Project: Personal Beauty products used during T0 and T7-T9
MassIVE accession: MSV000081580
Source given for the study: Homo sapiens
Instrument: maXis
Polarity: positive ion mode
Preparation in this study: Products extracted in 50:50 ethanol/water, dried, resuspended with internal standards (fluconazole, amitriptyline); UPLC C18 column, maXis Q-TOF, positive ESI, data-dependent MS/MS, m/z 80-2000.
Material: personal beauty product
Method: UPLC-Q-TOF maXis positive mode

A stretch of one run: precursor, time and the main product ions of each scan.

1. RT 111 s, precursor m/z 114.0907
82.017,48 107.870,60 114.088,100

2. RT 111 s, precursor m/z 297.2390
139.043,45 209.057,44 216.896,45 239.242,46 253.190,45 255.909,38 257.260,100 274.038,36 276.257,38 281.146,48

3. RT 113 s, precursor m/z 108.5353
89.968,90 96.010,100

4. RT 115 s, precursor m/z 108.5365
86.006,45 89.507,53 90.074,8 92.199,11 97.516,58 98.512,100

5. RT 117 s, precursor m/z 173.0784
128.871,6 150.012,38 155.104,30 173.078,100

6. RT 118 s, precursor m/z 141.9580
82.019,73 85.062,34 102.033,100 118.965,71 120.859,40 127.972,54 139.980,48

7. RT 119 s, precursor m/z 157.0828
95.044,18 95.969,6 113.981,21 121.027,22 139.015,21 139.107,21 146.976,20 149.085,25 157.083,100

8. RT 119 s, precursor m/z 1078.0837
98.098,13 108.948,9 154.099,7 157.082,100 158.085,10 159.086,11 249.142,6 275.155,8 416.773,5 474.425,4
481.099,4 494.743,3 499.521,9 625.288,10 656.500,6 667.733,5 703.439,4 765.701,5 789.991,5 832.982,7
914.477,4 939.377,5 945.010,5 947.945,3 992.064,6

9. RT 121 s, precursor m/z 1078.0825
150.150,3 150.170,2 155.072,10 157.046,7 157.083,100 157.144,2 158.087,17 160.121,3 337.112,5 462.130,6
634.959,4 677.964,5 695.767,4 698.780,3 757.882,3 812.659,5 825.112,6 843.856,7 845.347,4 847.927,4
874.741,8 917.986,3 944.991,3 995.957,4 1015.387,4

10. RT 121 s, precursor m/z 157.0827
79.018,14 95.048,18 129.162,7 137.060,16 139.969,27 148.983,11 157.082,100

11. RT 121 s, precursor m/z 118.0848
112.979,15 118.084,100

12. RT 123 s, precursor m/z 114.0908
113.026,39 114.091,100

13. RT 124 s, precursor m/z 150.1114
89.058,26 90.972,28 116.972,33 131.999,25 132.097,21 132.120,11 133.109,31 150.110,100

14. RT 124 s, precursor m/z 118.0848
89.414,2 90.317,22 100.021,20 113.284,21 118.085,100

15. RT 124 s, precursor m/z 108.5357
84.488,2 87.000,54 87.505,27 89.503,10 97.008,7 97.516,39 98.512,100 98.594,7 98.782,12 99.507,8

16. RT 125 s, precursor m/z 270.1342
111.111,33 116.989,35 132.099,20 150.109,30 157.091,25 165.048,28 183.150,22 213.121,17 231.223,38 247.231,25
252.160,29 258.741,22 270.132,100

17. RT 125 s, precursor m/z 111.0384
86.954,81 87.962,100 88.031,75 88.100,37 90.006,78 99.013,93

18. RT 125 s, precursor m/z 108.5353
87.002,31 89.223,18 89.505,22 98.324,8 98.511,100 98.626,4 99.011,7 108.538,22

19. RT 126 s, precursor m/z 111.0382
77.937,57 79.017,55 87.000,52 88.023,100 96.009,77 96.059,19 98.013,42 99.013,85 100.029,50 101.957,41
108.018,41 109.037,37

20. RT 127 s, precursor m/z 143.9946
84.959,93 103.036,69 111.039,97 121.025,70 125.991,100 127.085,97

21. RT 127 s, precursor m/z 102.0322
88.021,92 94.045,80 97.027,100

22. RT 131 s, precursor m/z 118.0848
107.018,66 109.029,51 118.086,100

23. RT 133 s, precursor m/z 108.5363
86.005,14 87.004,8 89.507,17 96.012,12 97.513,35 98.511,100

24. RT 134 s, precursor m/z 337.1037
151.092,25 191.178,25 220.911,19 255.038,3 255.111,17 273.117,17 275.092,26 277.087,21 279.192,19 291.282,22
292.087,20 294.003,14 295.173,15 309.131,17 314.144,46 316.142,22 319.284,25 319.676,15 321.242,22 337.104,100

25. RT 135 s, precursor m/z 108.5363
81.934,31 87.004,100 98.003,13 98.863,14

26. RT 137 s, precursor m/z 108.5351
89.505,42 96.007,51 97.516,25 98.017,10 98.511,100

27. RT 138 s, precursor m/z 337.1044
107.965,24 151.095,26 172.093,25 277.104,12 278.107,17 283.099,17 293.107,12 295.167,20 295.908,9 319.282,20
321.289,13 337.104,100

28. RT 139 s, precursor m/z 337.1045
101.059,39 107.068,29 125.031,25 131.089,52 230.241,9 240.994,21 253.105,37 273.117,27 275.105,39 295.170,26
303.234,10 309.134,34 313.149,22 319.307,22 321.004,12 335.213,35 337.104,100

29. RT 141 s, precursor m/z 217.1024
95.083,40 97.989,26 130.029,42 154.938,38 157.079,34 166.105,31 174.970,22 175.115,38 194.990,39 207.053,47
217.103,100

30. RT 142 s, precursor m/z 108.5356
87.004,29 89.009,25 89.508,27 97.008,11 97.516,74 97.573,10 98.512,100
